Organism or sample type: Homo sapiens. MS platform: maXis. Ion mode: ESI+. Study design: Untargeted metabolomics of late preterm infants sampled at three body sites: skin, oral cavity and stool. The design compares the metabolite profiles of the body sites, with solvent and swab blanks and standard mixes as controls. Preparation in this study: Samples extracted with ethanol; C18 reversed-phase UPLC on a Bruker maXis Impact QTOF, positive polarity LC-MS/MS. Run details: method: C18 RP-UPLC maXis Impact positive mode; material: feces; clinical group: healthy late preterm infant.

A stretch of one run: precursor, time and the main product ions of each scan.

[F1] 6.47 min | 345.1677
{"peaks": [[345.1673,100],[289.1062,58],[163.0699,36],[105.0288,34],[233.0463,11],[215.0366,10],[290.1118,5],[106.0320,5],[164.0745,4],[228.9678,3],[93.0681,3],[95.0829,3],[119.0437,3],[158.9740,3],[95.0450,2],[291.1089,2],[149.0535,2],[117.0688,2],[189.1167,2]]}

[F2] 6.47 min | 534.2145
{"peaks": [[149.0540,100],[105.0292,10],[150.0574,10],[193.0786,7],[351.1311,3]]}

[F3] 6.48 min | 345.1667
{"peaks": [[105.0292,100],[345.1666,72],[163.0686,67],[289.1055,43],[233.0455,15],[164.0703,12],[106.0311,10],[215.0371,5],[109.0980,5],[95.0826,4],[119.0445,4],[215.0197,4],[158.9721,4],[290.1108,4],[81.0669,3],[149.0544,3]]}

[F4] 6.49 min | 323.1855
{"peaks": [[136.9942,100],[109.0005,14],[155.0041,12],[211.0657,5],[137.9985,3]]}

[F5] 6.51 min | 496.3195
{"peaks": [[184.0656,100],[104.1028,24],[496.3199,17],[124.9946,7],[185.0688,7],[86.0933,5],[313.2613,5],[478.3094,4]]}

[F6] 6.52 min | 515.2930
{"peaks": [[459.2297,100],[104.1028,84],[149.0540,39],[313.2581,33],[478.3082,22],[146.9766,18],[184.0655,17],[515.2925,15],[460.2323,12],[86.0934,11],[485.7604,7],[105.1039,6],[216.9677,6],[314.2648,6],[105.0290,6],[479.3120,5],[486.2592,5],[478.2411,4],[212.0441,4],[150.0567,4],[496.3153,4],[449.1788,3],[193.0765,3],[198.9621,3],[331.2025,3],[475.1938,3]]}

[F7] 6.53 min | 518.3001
{"peaks": [[459.2288,100],[104.1029,61],[149.0537,43],[184.0658,33],[460.2325,27],[313.2590,26],[146.9759,21],[518.2997,16],[478.3104,10],[86.0941,7],[314.2625,6],[479.3138,6],[105.0293,6],[515.2833,5],[449.1799,4],[198.9547,4],[461.2345,4],[150.0572,4],[240.0889,3],[212.0431,3]]}

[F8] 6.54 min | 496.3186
{"peaks": [[184.0652,100],[104.1025,25],[496.3187,14],[124.9943,7],[185.0683,6],[86.0932,6],[313.2601,5],[478.3087,4]]}

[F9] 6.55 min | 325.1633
{"peaks": [[156.9834,100],[138.9732,62],[136.9941,50],[98.9800,43],[110.9801,27],[109.0005,10],[155.0048,6],[213.0442,6],[95.0835,5],[215.0122,4],[197.0009,4],[149.0550,4],[116.9891,4],[119.0817,3]]}

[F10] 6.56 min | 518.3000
{"peaks": [[184.0654,100],[149.0533,22],[459.2310,15],[104.1021,8],[105.0286,5],[348.0990,5],[124.9940,4],[163.0688,4],[146.9741,4],[460.2332,4],[518.2997,4],[150.0572,4],[503.1159,4],[313.2590,3]]}

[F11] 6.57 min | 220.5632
{"peaks": [[215.0126,100],[105.0298,74],[197.0034,57],[178.9936,41],[150.9773,22],[95.0444,16],[77.0353,13],[160.9833,11],[168.9884,9],[106.0317,8],[216.0164,7],[209.0132,5],[116.9957,5],[166.9870,3],[212.9766,3]]}

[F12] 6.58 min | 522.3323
{"peaks": [[184.0653,100],[105.0288,19],[163.0679,13],[348.0963,7],[503.1158,6],[185.0692,5],[124.9936,5],[475.0858,5],[493.0963,4],[362.1136,4],[487.1402,3],[215.0130,3],[86.0934,3]]}

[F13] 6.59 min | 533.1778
{"peaks": [[503.1162,100],[105.0289,96],[362.1121,79],[163.0682,72],[504.1199,29],[215.0134,12],[521.1240,12],[399.0933,11],[363.1149,10],[164.0718,9],[197.0036,8],[106.0322,7],[505.1210,6],[359.0644,5],[178.9942,5],[522.1290,4]]}

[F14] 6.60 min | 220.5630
{"peaks": [[215.0131,100],[105.0301,65],[197.0026,56],[178.9941,21],[150.9778,19],[95.0445,17],[168.9865,14],[160.9842,12],[77.0349,9],[216.0145,7],[198.0074,6],[212.9802,4],[106.0340,4],[116.9960,4],[179.9967,4]]}

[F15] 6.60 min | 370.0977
{"peaks": [[105.0288,100],[163.0681,44],[253.0053,17],[209.0155,11],[212.9724,6],[150.9789,6],[77.0359,5],[168.9861,4],[191.0062,3],[357.0262,3]]}

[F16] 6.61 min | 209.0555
{"peaks": [[105.0296,100],[149.0528,32],[197.0040,31],[178.9945,13],[95.0460,10],[160.9843,8],[77.0361,7],[106.0331,5]]}

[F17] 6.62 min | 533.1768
{"peaks": [[105.0286,100],[503.1152,82],[163.0679,68],[362.1114,53],[504.1192,26],[215.0127,13],[521.1245,11],[399.0934,9],[197.0026,8],[363.1136,7],[164.0713,6],[106.0319,6],[505.1170,6],[359.0631,5],[178.9929,4],[522.1287,3],[341.0529,3],[531.3334,3]]}

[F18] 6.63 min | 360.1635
{"peaks": [[163.0681,100],[105.0288,96],[164.0711,11],[215.0115,9],[106.0322,7],[197.0045,5]]}

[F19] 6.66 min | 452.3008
{"peaks": [[155.0628,100],[163.1255,42],[157.0790,28],[145.1160,27],[317.1807,25],[89.0556,19],[217.0967,16],[111.0391,14],[173.0724,14],[255.1471,10],[156.0667,8],[101.0916,8],[261.1205,7],[107.0650,6],[105.0285,5],[318.1831,4],[273.1559,4],[164.1289,4],[237.1133,4],[449.2347,3],[127.0698,3]]}

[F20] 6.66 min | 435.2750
{"peaks": [[155.0632,100],[157.0782,18],[163.1253,18],[145.1156,15],[89.0560,14],[111.0388,14],[173.0729,13],[217.0968,9],[156.0666,8],[317.1797,8],[107.0653,7],[127.0689,6],[101.0916,5],[266.2719,5],[255.1463,5],[261.1227,5],[139.0678,3],[129.0482,3]]}

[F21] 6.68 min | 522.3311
{"peaks": [[184.0645,100],[104.1020,24],[522.3304,22],[185.0676,6],[124.9936,6],[86.0932,5],[504.3204,4],[339.2736,4],[258.0974,3]]}

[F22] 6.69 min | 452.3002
{"peaks": [[155.0629,100],[163.1249,39],[145.1155,22],[89.0560,21],[157.0779,20],[317.1817,19],[111.0388,17],[217.0971,17],[173.0712,15],[101.0910,12],[105.0285,10],[255.1463,9],[156.0655,9],[107.0650,8],[261.1213,8],[295.0573,7],[149.0523,6],[331.1387,5],[113.0557,4],[127.0697,3],[164.1288,3],[163.0201,3],[318.1847,3]]}

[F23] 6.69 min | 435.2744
{"peaks": [[155.0629,100],[163.1246,27],[157.0787,17],[111.0389,16],[173.0725,15],[89.0556,14],[145.1146,13],[156.0661,11],[217.0981,9],[317.1801,8],[261.1216,8],[101.0909,8],[107.0637,8],[105.0293,7],[149.0537,6],[266.2697,5],[163.0646,5],[127.0703,4],[255.1495,3],[113.0534,3]]}

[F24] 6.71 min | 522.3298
{"peaks": [[184.0643,100],[104.1018,23],[522.3302,19],[185.0672,5],[124.9936,5],[504.3219,4],[86.0928,3]]}

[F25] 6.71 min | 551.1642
{"peaks": [[149.0522,100],[105.0283,12],[150.0554,10],[193.0761,6],[163.0677,4]]}

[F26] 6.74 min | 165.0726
{"peaks": [[105.0298,100],[95.0444,33],[77.0353,24],[106.0328,14],[96.0476,3]]}

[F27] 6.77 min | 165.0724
{"peaks": [[105.0296,100],[95.0444,34],[77.0352,23],[106.0326,14],[96.0477,4]]}

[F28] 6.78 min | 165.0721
{"peaks": [[105.0298,100],[95.0443,34],[77.0354,24],[106.0328,14],[96.0479,3]]}

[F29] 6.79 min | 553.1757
{"peaks": [[553.1756,100],[333.0774,24],[149.0526,21],[431.1454,17],[163.0668,10],[105.0287,9],[106.0446,6],[334.0831,5],[432.1486,4],[150.0548,3],[164.0694,2],[388.2841,2],[503.1153,2],[193.0757,2],[362.1135,2],[293.1943,1],[551.2856,1],[227.1145,1],[315.9916,1],[245.1250,1],[109.0995,1],[189.1032,1],[229.9753,1],[135.0742,1],[291.1832,1],[125.0905,1],[151.0649,1],[414.0529,1]]}

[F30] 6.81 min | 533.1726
{"peaks": [[163.0665,100],[503.1107,87],[105.0278,82],[362.1080,81],[399.0900,56],[521.1202,36],[301.0929,34],[504.1141,28],[381.0808,13],[400.0932,13],[522.1234,12],[215.0103,12],[319.0311,12],[164.0695,12],[363.1113,11],[197.0012,8],[106.0311,6],[149.0514,6],[261.0637,6],[505.1158,6],[209.0540,4],[249.0823,4],[178.9919,4],[295.0688,4],[240.0781,3],[99.0746,3],[313.0798,3]]}

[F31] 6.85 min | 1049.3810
{"peaks": [[707.2522,100],[708.2528,40],[709.2551,13],[725.2623,8],[585.2222,4],[726.2648,4],[710.2593,3]]}

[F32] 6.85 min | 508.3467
{"peaks": [[184.0633,100],[104.1008,98],[105.0274,80],[163.0659,71],[362.1062,66],[503.1093,62],[399.0892,58],[508.3486,54],[505.5971,21],[301.0907,20],[504.1085,20],[89.0546,17],[505.2621,17],[124.9921,17],[339.2702,16],[121.0577,15],[133.0790,13],[86.0913,13],[505.9348,13],[381.0810,11],[506.3391,11],[506.2803,10],[215.0125,9],[400.0932,8],[407.1832,8],[102.0610,8],[319.0305,7],[181.0134,7]]}

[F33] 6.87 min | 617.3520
{"peaks": [[133.0783,100],[89.0546,61],[177.1025,48],[121.0576,47],[247.1918,43],[291.2154,33],[124.0734,29],[165.0814,22],[102.0619,22],[495.2284,19],[146.0860,18],[451.2028,17],[407.1789,16],[87.0397,16],[147.0718,14],[85.0971,13],[166.0806,13],[438.3336,12],[144.0693,11],[80.0509,11],[154.0769,11],[73.0256,10],[221.1251,10],[539.9756,9],[149.0881,9],[155.0902,8],[138.0829,8],[122.0604,8]]}

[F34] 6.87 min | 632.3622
{"peaks": [[133.0785,100],[89.0549,63],[247.1918,42],[177.1026,39],[121.0577,37],[291.2145,23],[102.0621,22],[124.0742,22],[451.2038,20],[407.1797,19],[144.0685,19],[147.0716,18],[165.0818,18],[495.2277,16],[166.0807,14],[221.1250,13],[146.0864,13],[337.1849,12],[155.0911,12],[87.0391,11],[80.0506,10],[85.0957,9],[73.0250,8],[134.0816,7],[365.1162,7],[248.1947,7],[188.0906,7],[355.1952,6]]}

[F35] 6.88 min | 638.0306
{"peaks": [[133.0778,100],[89.0550,68],[247.1910,60],[177.1023,53],[121.0576,37],[291.2145,32],[144.0685,32],[166.0810,29],[451.2018,29],[407.1815,29],[337.1874,29],[102.0619,24],[495.2300,22],[165.0816,21],[124.0733,20],[147.0728,18],[146.0860,18],[188.0932,15],[636.3328,14],[355.1955,13],[87.0398,13],[85.0965,13],[221.1254,12],[365.1173,11],[363.1563,11],[163.1024,9],[248.1964,9],[210.1053,9]]}

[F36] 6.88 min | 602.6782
{"peaks": [[133.0783,100],[89.0551,62],[121.0578,49],[247.1914,44],[177.1018,36],[365.1158,36],[124.0738,27],[102.0620,27],[291.2151,24],[451.2047,23],[407.1803,18],[165.0812,18],[495.2283,17],[147.0710,15],[87.0392,14],[144.0683,12],[166.0814,12],[146.0856,11],[155.0905,10],[80.0505,10],[73.0246,9],[131.0632,9],[221.1260,9],[366.1199,8],[341.2848,8],[85.0964,8],[261.0952,8],[248.1960,8]]}

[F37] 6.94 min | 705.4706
{"peaks": [[133.0901,100],[702.4367,66],[89.0625,56],[247.2131,56],[365.1472,53],[702.9385,47],[177.1178,44],[291.2407,43],[121.0681,31],[124.0848,24],[703.4414,24],[165.0957,21],[102.0708,21],[155.1039,15],[147.0851,13],[146.0982,13],[221.1454,11],[144.0814,11],[166.0959,11],[451.2442,11],[248.2163,11],[87.0467,10],[407.2164,10],[366.1515,9],[80.0575,8],[292.2452,8],[703.9433,8],[85.1039,8]]}

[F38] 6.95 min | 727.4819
{"peaks": [[133.0899,100],[724.4503,80],[724.9529,68],[247.2131,55],[89.0624,52],[177.1174,50],[291.2410,46],[725.4545,34],[121.0683,30],[124.0847,23],[165.0958,21],[102.0708,18],[144.0813,17],[155.1037,15],[166.0956,14],[147.0850,14],[146.0990,14],[407.2162,13],[451.2434,13],[87.0471,12],[221.1444,12],[725.9550,11],[248.2163,11],[495.2716,10],[292.2451,8],[188.1089,8],[85.1043,8],[131.0739,8]]}

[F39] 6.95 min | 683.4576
{"peaks": [[133.0900,100],[680.4222,77],[247.2134,56],[680.9244,56],[89.0629,53],[177.1176,45],[121.0685,37],[291.2409,37],[681.4271,30],[124.0843,24],[165.0958,23],[102.0710,20],[155.1042,16],[147.0849,15],[146.0985,14],[87.0470,13],[451.2435,11],[221.1456,11],[166.0962,11],[144.0815,11],[248.2167,10],[681.9289,10],[85.1044,9],[495.2724,8],[407.2161,8],[292.2437,8],[131.0746,8],[209.1232,7]]}

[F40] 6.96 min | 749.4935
{"peaks": [[133.0899,100],[746.4638,84],[746.9675,67],[247.2131,58],[89.0626,50],[177.1175,47],[291.2410,44],[747.4684,34],[144.0814,26],[121.0685,24],[166.0960,23],[124.0849,19],[165.0959,19],[451.2446,18],[147.0848,17],[102.0711,17],[221.1449,16],[155.1039,15],[87.0468,15],[495.2717,15],[407.2151,14],[146.0988,13],[747.9721,13],[248.2169,11],[292.2450,11],[149.1002,10],[188.1079,10],[85.1046,9]]}

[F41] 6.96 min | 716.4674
{"peaks": [[133.0899,100],[247.2132,59],[89.0625,53],[291.2404,50],[177.1175,50],[451.2440,30],[144.0817,24],[407.2161,24],[121.0684,21],[495.2716,21],[166.0957,21],[147.0849,19],[165.0959,18],[221.1447,17],[691.4150,13],[188.1098,13],[248.2171,12],[87.0469,12],[363.1905,12],[292.2449,11],[713.4340,11],[131.0741,10],[85.1044,10],[149.1005,9],[175.1022,9],[124.0842,9],[691.9135,8],[539.3002,8]]}

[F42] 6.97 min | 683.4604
{"peaks": [[133.0913,100],[680.4292,99],[680.9313,71],[89.0634,57],[247.2154,53],[177.1194,44],[681.4344,39],[121.0695,39],[291.2438,38],[124.0855,23],[165.0975,20],[102.0719,19],[147.0864,18],[144.0828,16],[451.2490,14],[166.0978,13],[155.1058,13],[407.2211,13],[681.9335,13],[146.1001,12],[87.0476,12],[495.2755,11],[221.1475,11],[248.2192,11],[149.1014,10],[85.1047,10],[292.2471,8],[131.0751,7]]}

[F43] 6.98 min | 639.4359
{"peaks": [[636.4005,100],[133.0913,89],[636.9031,65],[247.2157,51],[89.0637,51],[121.0696,42],[177.1195,36],[637.4047,34],[291.2438,33],[124.0861,22],[165.0974,22],[102.0721,19],[147.0862,16],[155.1054,12],[144.0831,11],[451.2487,11],[248.2186,11],[146.0998,10],[407.2204,10],[221.1474,9],[87.0481,9],[637.9065,9],[166.0975,8],[149.1018,8],[495.2762,8],[80.0585,7],[292.2473,7],[85.1052,7]]}

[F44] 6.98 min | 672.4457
{"peaks": [[133.0914,100],[247.2157,69],[89.0635,63],[291.2440,51],[177.1194,49],[451.2489,42],[407.2211,31],[121.0696,29],[144.0830,24],[495.2761,24],[147.0866,18],[166.0979,18],[165.0974,17],[221.1476,15],[647.3942,15],[363.1926,13],[248.2188,12],[149.1016,12],[669.4116,11],[85.1046,11],[292.2482,10],[647.8934,10],[175.1034,9],[188.1109,9],[87.0482,9],[131.0747,9],[539.3041,8],[452.2531,8]]}

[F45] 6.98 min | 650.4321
{"peaks": [[133.0912,100],[247.2159,68],[89.0634,59],[291.2440,51],[177.1188,43],[451.2481,36],[407.2195,36],[121.0694,29],[495.2758,25],[144.0827,24],[166.0972,18],[147.0862,17],[165.0976,16],[221.1476,15],[248.2192,14],[625.3809,14],[363.1923,13],[87.0480,12],[85.1051,11],[149.1026,11],[292.2471,10],[452.2508,10],[188.1111,10],[539.3029,9],[647.3973,9],[134.0943,8],[210.1263,8],[163.1183,7]]}

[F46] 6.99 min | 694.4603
{"peaks": [[133.0913,100],[247.2156,55],[89.0635,53],[177.1194,52],[291.2442,51],[451.2486,30],[407.2216,26],[121.0696,22],[144.0830,22],[166.0970,21],[165.0983,20],[669.4075,20],[495.2762,19],[147.0855,17],[149.1025,13],[669.9073,13],[691.4270,13],[221.1474,12],[87.0479,11],[363.1915,10],[248.2188,10],[292.2480,10],[188.1109,9],[175.1060,8],[496.2796,8],[163.1191,8],[124.0857,8],[102.0717,7]]}

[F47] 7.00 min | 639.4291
{"peaks": [[636.4012,100],[133.0912,68],[636.9032,68],[89.0637,44],[247.2158,41],[637.4054,34],[177.1198,33],[121.0696,29],[291.2440,25],[124.0863,16],[165.0975,16],[147.0865,15],[144.0835,12],[451.2491,12],[102.0719,12],[637.9062,11],[407.2220,11],[166.0974,9],[248.2184,9],[87.0477,8],[85.1050,8],[146.0999,7],[149.1013,7],[495.2754,7],[221.1472,7],[155.1059,7],[80.0582,5],[363.1921,5]]}

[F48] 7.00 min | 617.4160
{"peaks": [[614.3878,100],[614.8895,66],[133.0914,62],[247.2160,39],[89.0634,38],[615.3906,35],[121.0694,33],[177.1195,26],[291.2444,23],[147.0864,15],[165.0975,14],[102.0723,13],[451.2484,13],[124.0858,11],[144.0832,10],[407.2204,9],[615.8917,9],[146.0999,8],[166.0974,8],[495.2783,8],[248.2199,8],[87.0481,8],[149.1015,7],[155.1056,7],[85.1046,7],[221.1486,6],[188.1109,5],[80.0583,5]]}

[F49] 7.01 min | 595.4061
{"peaks": [[592.3732,100],[592.8747,73],[133.0915,64],[121.0700,41],[593.3759,40],[89.0635,38],[247.2159,38],[177.1195,28],[291.2440,22],[165.0975,17],[147.0864,15],[124.0856,14],[102.0721,13],[593.8782,11],[451.2490,11],[144.0830,10],[407.2208,10],[87.0479,8],[495.2762,8],[166.0984,8],[248.2198,7],[155.1057,7],[85.1051,7],[221.1486,7],[149.1017,6],[146.1007,6],[188.1119,5],[363.1924,5]]}

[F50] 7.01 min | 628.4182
{"peaks": [[133.0915,100],[247.2166,68],[89.0634,62],[177.1197,52],[291.2435,45],[451.2475,41],[407.2205,37],[121.0700,36],[495.2743,29],[144.0836,27],[147.0863,26],[165.0979,19],[166.0981,19],[603.3654,19],[248.2196,16],[363.1939,15],[149.1018,14],[85.1052,12],[539.3071,12],[221.1480,12],[452.2513,11],[625.3882,11],[87.0482,11],[131.0761,10],[603.8680,10],[496.2812,10],[292.2462,10],[71.0892,9]]}

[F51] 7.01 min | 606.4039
{"peaks": [[133.0912,100],[247.2154,75],[89.0634,62],[121.0696,49],[291.2436,48],[451.2484,47],[177.1189,46],[407.2205,46],[495.2774,30],[147.0865,27],[165.0981,24],[144.0823,24],[581.3518,17],[248.2191,15],[363.1923,15],[221.1479,14],[166.0968,14],[149.1019,14],[85.1054,13],[87.0477,12],[131.0751,11],[124.0864,10],[135.0856,10],[134.0950,10],[539.3060,10],[603.3754,10],[581.8550,9],[409.3637,9]]}
